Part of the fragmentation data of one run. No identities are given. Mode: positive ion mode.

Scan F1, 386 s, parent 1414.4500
1136.087; 100 | 1378.660; 58 | 1115.125; 54 | 1029.693; 53 | 1373.590; 52
1396.567; 51 | 1213.009; 45 | 1135.158; 44 | 1323.623; 40 | 880.165; 36
1003.763; 33 | 871.734; 30 | 1144.229; 29 | 1184.494; 26 | 1371.660; 25
497.478; 24 | 470.265; 24 | 1133.500; 24 | 1159.054; 22 | 1227.141; 22
1197.740; 21 | 1354.206; 21

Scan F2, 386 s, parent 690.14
285.142; 100 | 511.178; 58 | 283.280; 48 | 510.492; 37 | 493.412; 32
672.887; 14 | 257.133; 9 | 671.214; 8 | 508.890; 8 | 655.452; 7
286.311; 7 | 509.681; 6 | 311.332; 5 | 672.005; 5 | 281.092; 4
492.458; 4 | 654.368; 4 | 657.184; 4

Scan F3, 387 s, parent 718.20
285.170; 100 | 538.169; 52 | 537.146; 46 | 286.224; 43 | 309.203; 40
520.433; 28 | 310.235; 21 | 519.457; 16 | 699.882; 11 | 682.464; 9
698.950; 9 | 311.218; 7 | 681.327; 6 | 283.270; 6 | 535.887; 4
698.187; 4 | 518.831; 3

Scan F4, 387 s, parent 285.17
229.079; 100 | 94.960; 86 | 109.107; 46 | 123.035; 39 | 211.110; 35
80.986; 32 | 230.199; 31 | 97.073; 29 | 136.976; 25 | 111.065; 23
109.925; 19 | 103.052; 14 | 150.952; 10 | 117.056; 10 | 82.988; 9
212.075; 8 | 85.105; 8 | 89.075; 8 | 96.129; 7 | 124.012; 7
121.003; 6 | 137.976; 6

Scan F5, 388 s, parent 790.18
610.421; 100 | 609.443; 94 | 333.227; 49 | 335.259; 18 | 334.244; 17
591.415; 15 | 753.393; 15 | 754.432; 14 | 592.502; 13 | 336.207; 8
331.278; 7 | 771.384; 6 | 517.422; 5 | 259.158; 5 | 518.504; 5
772.229; 5 | 307.275; 5 | 241.151; 5 | 770.721; 4 | 499.388; 4
495.260; 3 | 257.182; 3

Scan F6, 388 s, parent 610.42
592.578; 100 | 591.536; 69 | 517.586; 59 | 333.313; 40 | 518.520; 34
335.265; 30 | 499.501; 29 | 257.073; 27 | 331.273; 24 | 259.137; 20
334.332; 19 | 239.276; 18 | 500.358; 18 | 394.245; 18 | 421.206; 18
535.458; 17 | 574.392; 17 | 243.185; 17 | 241.180; 16 | 536.397; 15
351.318; 15 | 512.831; 14

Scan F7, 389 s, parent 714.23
535.320; 100 | 517.479; 76 | 309.195; 28 | 283.161; 23 | 679.528; 8
695.373; 6 | 696.650; 5 | 311.230; 3

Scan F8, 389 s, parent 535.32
517.486; 100 | 443.409; 27 | 461.537; 14 | 309.157; 6 | 283.128; 5
299.172; 3 | 499.508; 3

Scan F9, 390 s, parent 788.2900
609.336; 100 | 333.243; 34 | 591.408; 16 | 335.290; 14 | 753.539; 9
517.335; 8 | 331.204; 6 | 752.838; 4 | 499.366; 4 | 307.207; 4
771.217; 4 | 241.181; 4 | 259.090; 3

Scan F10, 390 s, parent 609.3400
591.401; 100 | 517.500; 71 | 335.245; 43 | 333.235; 34 | 535.363; 25
499.359; 23 | 331.289; 19 | 259.242; 17 | 257.223; 16 | 241.152; 14
239.170; 11 | 351.164; 11 | 197.069; 10 | 255.065; 10 | 243.239; 9
393.317; 9 | 337.328; 9 | 437.331; 9 | 277.213; 9 | 211.219; 9
525.332; 8 | 347.226; 8

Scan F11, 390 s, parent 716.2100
285.210; 100 | 309.228; 50 | 537.332; 44 | 536.400; 37 | 519.468; 35
535.326; 24 | 518.428; 22 | 517.417; 11 | 283.158; 10 | 681.442; 8
311.342; 7 | 698.246; 6 | 699.123; 5 | 284.319; 4 | 310.231; 4
680.504; 3

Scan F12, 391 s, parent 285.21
229.118; 100 | 94.969; 58 | 123.003; 47 | 211.090; 43 | 108.899; 42
137.031; 26 | 97.085; 25 | 111.047; 24 | 81.034; 23 | 151.190; 12
84.983; 10 | 102.951; 9 | 89.005; 8 | 193.145; 6 | 79.025; 5
117.024; 4 | 83.005; 4 | 145.079; 4 | 173.116; 3

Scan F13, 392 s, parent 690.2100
285.223; 100 | 283.286; 68 | 509.819; 64 | 672.332; 37 | 671.262; 36
511.340; 30 | 492.504; 29 | 657.349; 24 | 653.404; 18 | 257.153; 16
508.802; 14 | 629.279; 13 | 670.157; 12 | 661.128; 11 | 493.511; 11
284.275; 10 | 688.605; 8 | 521.460; 8 | 311.117; 7 | 436.522; 7
658.630; 7 | 663.320; 7

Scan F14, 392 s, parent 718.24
285.190; 100 | 538.129; 61 | 286.270; 43 | 537.050; 33 | 309.232; 33
520.437; 31 | 310.258; 21 | 519.385; 14 | 682.423; 9 | 700.029; 8
311.234; 7 | 699.131; 6 | 681.587; 5 | 283.164; 4 | 698.503; 4

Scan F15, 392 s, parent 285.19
229.083; 100 | 94.940; 82 | 210.999; 58 | 108.999; 56 | 123.067; 51
97.015; 38 | 230.253; 32 | 80.909; 31 | 111.019; 26 | 212.209; 26
95.988; 16 | 112.052; 14 | 124.082; 12 | 84.992; 12 | 98.036; 10
103.118; 10 | 151.134; 9 | 89.081; 9 | 124.866; 9 | 109.968; 9
117.033; 7 | 193.064; 6

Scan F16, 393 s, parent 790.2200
610.422; 100 | 609.377; 52 | 333.242; 30 | 334.214; 16 | 592.462; 15
754.390; 15 | 335.282; 12 | 591.447; 8 | 336.281; 8 | 771.429; 6
753.292; 6 | 772.179; 5 | 518.437; 5 | 331.277; 5 | 332.412; 5
611.491; 4 | 241.198; 3 | 500.349; 3 | 259.222; 3

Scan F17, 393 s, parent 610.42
592.524; 100 | 591.467; 96 | 518.490; 68 | 517.350; 54 | 333.257; 41
335.217; 39 | 241.105; 39 | 500.369; 33 | 331.265; 29 | 259.060; 27
536.453; 27 | 334.235; 23 | 535.422; 22 | 257.220; 18 | 281.230; 17
339.358; 16 | 243.196; 16 | 419.426; 15 | 336.196; 15 | 413.400; 13
337.405; 12 | 554.555; 12

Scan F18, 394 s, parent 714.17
535.291; 100 | 517.406; 79 | 309.202; 25 | 283.277; 18 | 679.368; 10
697.385; 5 | 696.621; 4

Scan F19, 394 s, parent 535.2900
517.450; 100 | 443.378; 32 | 461.420; 26 | 283.199; 9 | 309.371; 6
499.538; 5 | 363.171; 4 | 425.208; 4 | 345.365; 4 | 235.016; 4

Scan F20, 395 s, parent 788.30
609.316; 100 | 333.188; 36 | 591.437; 14 | 335.358; 12 | 753.393; 10
517.513; 6 | 331.146; 6 | 241.144; 5 | 771.190; 5 | 334.656; 5
499.468; 5 | 259.191; 3 | 307.285; 3

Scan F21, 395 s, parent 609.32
591.364; 100 | 517.306; 56 | 333.322; 23 | 499.479; 22 | 331.211; 20
335.215; 19 | 259.138; 17 | 257.183; 16 | 241.207; 14 | 535.539; 14
433.355; 11 | 419.353; 11 | 525.529; 11 | 265.247; 10 | 511.498; 9
351.351; 9 | 243.092; 9 | 421.364; 8 | 255.204; 8 | 213.164; 8
337.253; 8 | 359.126; 8

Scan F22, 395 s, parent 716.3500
285.194; 100 | 309.228; 45 | 537.242; 43 | 519.488; 40 | 536.426; 26
518.381; 13 | 283.229; 8 | 535.434; 8 | 681.403; 7 | 311.292; 6
699.274; 4 | 698.620; 4 | 517.401; 3 | 680.527; 3 | 310.212; 3

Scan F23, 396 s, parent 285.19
229.155; 100 | 95.042; 60 | 211.092; 49 | 109.042; 39 | 122.974; 33
81.029; 26 | 111.080; 23 | 97.067; 22 | 137.061; 22 | 84.945; 10
83.038; 10 | 103.083; 7 | 193.120; 6 | 88.965; 6 | 98.974; 5
158.956; 4 | 121.099; 3

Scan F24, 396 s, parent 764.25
585.434; 100 | 584.457; 88 | 583.409; 47 | 311.342; 41 | 335.236; 40
337.232; 32 | 567.469; 27 | 336.245; 22 | 309.343; 15 | 728.382; 14
566.430; 14 | 747.207; 10 | 565.414; 9 | 729.449; 9 | 727.334; 9
745.437; 9 | 744.550; 7 | 492.463; 7 | 333.283; 6 | 493.538; 6
491.359; 5 | 305.239; 5

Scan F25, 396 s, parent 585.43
567.527; 100 | 566.379; 89 | 492.438; 81 | 493.481; 40 | 311.256; 25
510.388; 19 | 474.405; 17 | 528.409; 17 | 491.479; 17 | 333.336; 14
295.267; 12 | 310.272; 11 | 308.912; 11 | 313.309; 11 | 269.311; 11
257.146; 10 | 351.656; 10 | 366.097; 9 | 475.515; 9 | 364.675; 9
187.054; 8 | 547.700; 8

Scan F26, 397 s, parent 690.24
285.244; 100 | 510.785; 80 | 283.261; 70 | 509.867; 28 | 493.475; 27
511.463; 23 | 492.467; 20 | 672.301; 19 | 311.197; 12 | 286.249; 12
670.746; 11 | 508.971; 11 | 257.138; 10 | 671.490; 10 | 282.183; 8
654.476; 7 | 281.224; 7 | 309.364; 7 | 673.197; 6 | 657.197; 6
258.135; 6 | 491.490; 5

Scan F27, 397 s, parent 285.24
229.221; 100 | 95.003; 65 | 123.047; 46 | 109.014; 41 | 81.036; 35
211.156; 33 | 209.798; 22 | 111.020; 18 | 191.972; 14 | 84.923; 13
82.901; 11 | 103.007; 11 | 88.942; 9 | 96.071; 8 | 107.098; 8
110.019; 8 | 153.899; 7 | 91.031; 6 | 116.946; 6 | 86.069; 5
78.936; 5 | 101.125; 3

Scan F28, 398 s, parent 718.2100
285.239; 100 | 538.183; 62 | 537.136; 56 | 286.298; 48 | 309.233; 41
520.391; 36 | 310.223; 25 | 519.367; 20 | 698.911; 12 | 699.946; 11
682.367; 11 | 681.445; 7 | 284.285; 6 | 311.201; 6 | 283.200; 6
312.316; 4

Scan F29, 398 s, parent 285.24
229.152; 100 | 95.028; 69 | 108.968; 57 | 123.081; 50 | 211.178; 48
230.220; 42 | 80.968; 41 | 137.099; 31 | 111.094; 24 | 97.090; 21
212.122; 18 | 124.124; 18 | 193.065; 15 | 102.948; 13 | 96.087; 12
89.058; 11 | 110.053; 10 | 85.057; 10 | 112.052; 8 | 116.996; 6
99.051; 5 | 82.944; 4

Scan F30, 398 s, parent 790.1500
609.383; 100 | 610.490; 78 | 333.206; 45 | 335.251; 20 | 334.238; 15
753.339; 14 | 591.431; 13 | 592.402; 12 | 754.352; 10 | 331.190; 8
517.338; 7 | 771.517; 6 | 336.245; 6 | 307.226; 5 | 241.222; 5
259.281; 5 | 518.400; 5 | 499.317; 4 | 770.796; 4 | 257.130; 3

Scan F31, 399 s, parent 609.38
591.397; 100 | 592.559; 60 | 517.445; 60 | 518.417; 45 | 333.196; 40
499.359; 31 | 335.238; 24 | 241.145; 23 | 535.443; 18 | 331.312; 18
239.239; 16 | 500.474; 15 | 257.218; 15 | 259.143; 14 | 512.707; 14
536.402; 13 | 309.129; 12 | 379.068; 12 | 483.434; 10 | 361.384; 9
283.185; 9 | 231.289; 9

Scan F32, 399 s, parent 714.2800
535.309; 100 | 517.373; 79 | 309.176; 28 | 283.192; 19 | 679.368; 8
696.453; 4

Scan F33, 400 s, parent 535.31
517.423; 100 | 443.461; 30 | 461.385; 20 | 309.267; 9 | 425.339; 7
311.378; 4 | 335.237; 4 | 349.383; 4 | 283.200; 3

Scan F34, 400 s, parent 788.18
609.460; 100 | 333.276; 45 | 608.597; 22 | 335.284; 16 | 591.561; 14
753.432; 13 | 607.386; 11 | 517.470; 9 | 331.155; 8 | 305.224; 6
359.271; 5 | 590.778; 5 | 241.144; 4 | 257.176; 4 | 259.130; 4
334.289; 4 | 499.476; 4 | 495.280; 4 | 307.244; 3 | 752.461; 3
769.457; 3 | 770.466; 3

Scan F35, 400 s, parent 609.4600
591.531; 100 | 517.408; 78 | 333.260; 44 | 499.368; 38 | 335.241; 30
241.171; 27 | 331.309; 26 | 257.186; 22 | 259.200; 19 | 375.222; 16
419.425; 16 | 243.242; 15 | 393.389; 15 | 535.468; 14 | 475.382; 13
516.158; 13 | 185.152; 13 | 351.371; 12 | 211.136; 12 | 239.213; 12
309.188; 11 | 387.369; 11

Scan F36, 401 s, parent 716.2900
285.224; 100 | 309.219; 45 | 537.284; 40 | 519.511; 40 | 536.486; 36
518.465; 20 | 681.510; 12 | 283.175; 10 | 535.539; 9 | 311.339; 9
698.851; 9 | 517.484; 5 | 284.335; 4 | 310.222; 3

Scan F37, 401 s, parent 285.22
229.251; 100 | 123.103; 48 | 95.036; 47 | 210.990; 46 | 109.011; 42
137.142; 27 | 81.006; 22 | 111.032; 18 | 97.087; 15 | 151.150; 13
103.064; 10 | 193.205; 10 | 83.050; 7 | 85.067; 6 | 89.045; 5
136.080; 4 | 144.871; 4 | 121.126; 4 | 138.927; 3

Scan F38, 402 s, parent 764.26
583.471; 100 | 584.477; 91 | 585.415; 71 | 335.205; 69 | 336.236; 29
311.243; 27 | 337.349; 25 | 565.359; 21 | 309.216; 21 | 566.506; 19
567.543; 18 | 728.397; 17 | 745.280; 17 | 727.345; 15 | 491.459; 14
744.384; 13 | 729.363; 9 | 492.393; 9 | 746.409; 9 | 305.191; 7
493.338; 7 | 747.424; 6

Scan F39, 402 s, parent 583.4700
565.346; 100 | 566.535; 87 | 492.450; 68 | 491.368; 48 | 473.356; 32
474.441; 26 | 509.505; 20 | 309.310; 17 | 335.341; 16 | 337.323; 14
499.499; 13 | 231.043; 12 | 350.426; 11 | 528.376; 10 | 381.043; 9
510.388; 9 | 351.349; 9 | 392.391; 9 | 356.269; 9 | 472.277; 9
455.309; 8 | 513.415; 8

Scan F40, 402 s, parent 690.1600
285.219; 100 | 510.316; 89 | 283.168; 66 | 511.294; 44 | 671.338; 32
509.384; 26 | 257.236; 21 | 284.221; 19 | 672.751; 19 | 508.709; 17
492.403; 16 | 286.286; 16 | 493.501; 14 | 491.422; 13 | 654.420; 13
670.296; 11 | 282.135; 10 | 672.074; 10 | 311.299; 10 | 281.238; 9
653.474; 9 | 629.293; 8

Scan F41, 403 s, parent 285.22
109.067; 100 | 95.001; 74 | 123.081; 69 | 229.221; 47 | 97.061; 37
211.226; 34 | 137.093; 26 | 81.065; 24 | 266.183; 16 | 211.925; 15
111.012; 15 | 85.006; 15 | 191.962; 13 | 193.207; 13 | 96.076; 11
209.154; 10 | 213.154; 9 | 79.029; 8 | 92.943; 8 | 139.172; 7
187.231; 6 | 248.270; 5

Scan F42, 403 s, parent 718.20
285.197; 100 | 538.206; 56 | 286.308; 50 | 537.187; 46 | 309.241; 34
520.492; 28 | 310.233; 22 | 519.373; 15 | 698.865; 10 | 699.856; 10
682.484; 9 | 283.180; 7 | 681.451; 6 | 312.320; 5 | 311.330; 5
536.322; 4

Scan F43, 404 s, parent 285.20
229.157; 100 | 94.954; 64 | 109.054; 46 | 80.997; 36 | 211.044; 35
230.193; 35 | 123.075; 29 | 97.100; 27 | 137.140; 21 | 111.022; 20
212.124; 14 | 103.047; 13 | 96.081; 11 | 83.024; 11 | 109.938; 10
89.009; 9 | 124.065; 8 | 149.174; 6 | 159.096; 5 | 138.024; 5
117.004; 5 | 153.115; 4

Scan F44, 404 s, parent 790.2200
610.428; 100 | 609.377; 45 | 333.234; 30 | 334.247; 17 | 592.431; 15
335.222; 15 | 754.404; 14 | 336.256; 9 | 591.415; 8 | 771.303; 6
753.351; 5 | 518.472; 5 | 517.414; 5 | 331.236; 5 | 772.380; 4
259.156; 3

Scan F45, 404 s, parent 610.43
591.433; 100 | 592.473; 99 | 518.402; 64 | 333.207; 50 | 517.449; 44
335.243; 36 | 536.562; 30 | 336.341; 29 | 257.174; 25 | 241.217; 21
334.201; 20 | 331.281; 17 | 259.244; 14 | 243.175; 13 | 499.456; 13
239.258; 13 | 500.353; 12 | 337.305; 12 | 380.263; 12 | 393.268; 12
185.165; 12 | 539.536; 11

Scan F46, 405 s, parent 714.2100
535.334; 100 | 517.404; 85 | 309.176; 25 | 283.174; 17 | 679.320; 9
696.998; 5

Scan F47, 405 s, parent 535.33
517.373; 100 | 443.462; 33 | 461.412; 19 | 283.205; 8 | 309.249; 8
425.445; 6 | 235.095; 4 | 363.177; 3 | 285.161; 3

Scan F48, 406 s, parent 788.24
609.412; 100 | 333.197; 48 | 608.454; 25 | 591.487; 15 | 335.342; 14
753.425; 11 | 331.196; 8 | 607.349; 7 | 517.461; 7 | 305.265; 6
334.252; 5 | 259.124; 4 | 752.356; 4 | 241.123; 4 | 590.695; 4
771.256; 4 | 499.426; 4 | 307.181; 4 | 359.281; 4 | 257.116; 4

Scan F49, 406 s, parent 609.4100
591.434; 100 | 517.358; 67 | 331.206; 31 | 257.121; 30 | 535.418; 30
590.434; 29 | 333.321; 27 | 335.391; 26 | 241.198; 25 | 499.451; 25
525.451; 22 | 239.081; 19 | 351.202; 15 | 507.341; 14 | 485.449; 14
516.351; 13 | 498.577; 13 | 259.087; 13 | 334.414; 13 | 243.287; 12
337.312; 11 | 332.657; 11

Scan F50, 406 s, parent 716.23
285.203; 100 | 536.489; 79 | 309.205; 57 | 518.474; 50 | 519.534; 37
537.353; 35 | 535.515; 32 | 517.402; 15 | 283.234; 14 | 698.340; 10
681.378; 9 | 310.245; 9 | 680.410; 7 | 311.377; 6 | 699.182; 5
284.195; 5 | 697.143; 4

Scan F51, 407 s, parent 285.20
229.206; 100 | 95.068; 79 | 109.099; 70 | 123.042; 52 | 137.039; 45
211.152; 35 | 81.027; 35 | 97.062; 34 | 111.063; 21 | 103.059; 14
82.971; 11 | 193.136; 9 | 85.063; 7 | 151.136; 6 | 124.924; 6
89.011; 5 | 110.010; 4 | 131.008; 4 | 121.025; 4 | 79.107; 3
135.127; 3 | 99.101; 3

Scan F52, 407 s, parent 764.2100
583.423; 100 | 584.412; 79 | 335.244; 67 | 585.419; 38 | 565.391; 23
336.321; 22 | 309.239; 22 | 337.288; 19 | 744.473; 18 | 727.353; 17
311.282; 15 | 566.367; 14 | 745.338; 12 | 728.348; 11 | 491.398; 10
746.212; 9 | 582.765; 8 | 310.298; 8 | 567.504; 8 | 492.448; 7
747.240; 6 | 305.298; 5

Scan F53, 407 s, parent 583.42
565.488; 100 | 491.373; 89 | 566.529; 78 | 492.349; 64 | 473.258; 35
510.371; 33 | 337.304; 22 | 474.342; 20 | 509.447; 18 | 309.358; 15
335.183; 13 | 409.234; 10 | 513.479; 10 | 339.372; 9 | 255.280; 9
547.566; 8 | 500.417; 7 | 331.095; 7 | 307.341; 7 | 527.403; 7
237.030; 6 | 435.756; 6

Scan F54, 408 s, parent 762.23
583.526; 100 | 743.327; 58 | 335.273; 53 | 565.418; 21 | 582.761; 20
669.343; 19 | 727.344; 18 | 725.476; 16 | 744.343; 15 | 491.422; 15
309.185; 13 | 595.406; 10 | 655.406; 10 | 745.323; 8 | 337.108; 7
673.413; 7 | 683.431; 7 | 305.253; 7 | 333.163; 6 | 581.506; 5
473.380; 5 | 577.499; 5

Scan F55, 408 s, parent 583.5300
565.432; 100 | 491.389; 63 | 473.393; 24 | 509.385; 24 | 335.379; 20
337.253; 15 | 481.469; 14 | 329.352; 12 | 309.181; 12 | 395.174; 7
311.230; 7 | 333.269; 7 | 215.127; 7 | 475.495; 7 | 469.564; 6
417.389; 6 | 375.351; 6 | 527.471; 6 | 459.309; 6 | 291.103; 6
257.102; 6 | 231.204; 5

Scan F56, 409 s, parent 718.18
285.165; 100 | 537.245; 49 | 286.267; 42 | 538.227; 42 | 309.189; 39
520.393; 25 | 310.239; 21 | 519.361; 20 | 698.843; 14 | 682.396; 11
536.431; 9 | 681.365; 7 | 283.226; 7 | 700.353; 5 | 311.255; 4
699.681; 4

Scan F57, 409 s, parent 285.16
229.144; 100 | 95.005; 72 | 211.064; 49 | 109.017; 46 | 80.978; 36
123.066; 36 | 137.113; 29 | 111.095; 29 | 230.157; 28 | 97.088; 24
103.048; 10 | 85.058; 9 | 193.233; 9 | 123.986; 9 | 137.987; 9
98.066; 7 | 212.163; 7 | 109.974; 6 | 96.026; 6 | 88.991; 6
135.138; 6 | 112.121; 5

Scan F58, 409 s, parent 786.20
607.372; 100 | 333.221; 51 | 751.378; 21 | 305.263; 20 | 359.294; 14
589.480; 13 | 331.284; 10 | 515.464; 9 | 335.345; 7 | 241.177; 5
768.698; 5 | 769.330; 5 | 497.407; 4 | 257.110; 4 | 259.198; 3

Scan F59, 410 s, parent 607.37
589.519; 100 | 515.398; 81 | 333.240; 39 | 497.448; 29 | 335.240; 27
331.141; 19 | 533.468; 19 | 213.178; 15 | 415.306; 14 | 267.221; 14
359.359; 14 | 253.164; 14 | 239.131; 14 | 375.122; 13 | 259.053; 13
255.215; 12 | 305.241; 11 | 361.189; 11 | 257.240; 11 | 215.123; 11
321.257; 11 | 241.159; 11

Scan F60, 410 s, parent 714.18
535.288; 100 | 517.408; 81 | 309.192; 24 | 283.190; 20 | 679.375; 10
697.150; 5 | 696.433; 3

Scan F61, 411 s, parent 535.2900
517.383; 100 | 443.358; 36 | 461.437; 21 | 309.327; 9 | 499.469; 7
425.397; 7

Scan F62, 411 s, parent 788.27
609.432; 100 | 333.166; 56 | 608.405; 40 | 607.381; 26 | 335.317; 18
591.453; 13 | 334.211; 12 | 753.401; 9 | 752.370; 9 | 331.220; 8
305.199; 8 | 359.173; 7 | 590.595; 6 | 517.524; 6 | 241.100; 6
499.446; 5 | 589.470; 4 | 751.401; 4 | 516.519; 4 | 307.172; 4
771.210; 4 | 495.359; 4

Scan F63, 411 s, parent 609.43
591.534; 100 | 517.396; 83 | 333.188; 50 | 499.462; 35 | 331.236; 30
335.332; 30 | 590.386; 29 | 516.269; 19 | 239.214; 19 | 535.511; 19
241.134; 18 | 309.248; 17 | 237.017; 17 | 257.176; 15 | 259.081; 14
337.313; 14 | 243.279; 12 | 553.330; 11 | 269.237; 10 | 483.410; 10
359.261; 10 | 433.039; 9

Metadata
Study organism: Uncultured marine microbial community
Mass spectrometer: LTQ
Run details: material: marine particulate organic matter; extract: intact polar lipids; method: positive ionization, LTQ; setting: water column depth 140 m
Study: Intact Polar Lipids from Marine Particulate Org Surface
